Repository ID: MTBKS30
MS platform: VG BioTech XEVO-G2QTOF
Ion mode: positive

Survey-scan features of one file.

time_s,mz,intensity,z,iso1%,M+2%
716,353.209,2.8e2,-,-,-
716,493.837,2.8e2,-,-,-
716,236.141,2.7e2,-,-,-
716,570.346,2.5e2,-,-,-
716,527.314,2.0e2,-,-,-
718,351.190,4.1e2,-,-,-
718,515.855,2.8e2,-,-,-
718,140.104,1.6e2,-,-,-
718,383.190,1.6e2,-,-,-
718,184.135,1.6e2,-,-,-
718,277.099,1.4e2,-,-,-
718,1057.713,1.4e2,-,-,-
718,504.800,3.5e2,-,-,-
718,100.075,1.8e2,-,-,-
718,191.960,1.7e2,-,-,-
718,537.871,1.7e2,-,-,-
718,838.535,1.6e2,-,-,-
718,347.189,1.4e2,-,-,-
718,1014.694,1.4e2,-,-,-
718,365.149,1.3e2,-,-,-
719,505.310,2.7e2,-,-,-
719,1014.670,2.1e2,-,-,-
719,537.860,1.6e2,-,-,-
719,136.022,1.4e2,-,-,-
719,795.526,1.2e2,-,-,-
720,482.290,2.4e2,2,75,-
720,926.603,1.6e2,-,-,-
721,970.642,3.7e2,-,-,-
721,926.624,3.4e2,1,94,-
721,684.559,3.4e2,-,-,-
721,772.611,3.0e2,-,-,-
721,326.380,1.3e2,-,-,-
721,838.559,3.7e2,-,-,-
721,969.634,3.4e2,-,-,-
721,838.593,2.5e2,-,-,-
721,242.280,2.2e2,-,-,-
721,363.148,2.1e2,-,-,-
721,816.637,1.6e2,-,-,-
721,728.574,1.6e2,-,-,-
721,135.078,1.5e2,-,-,-
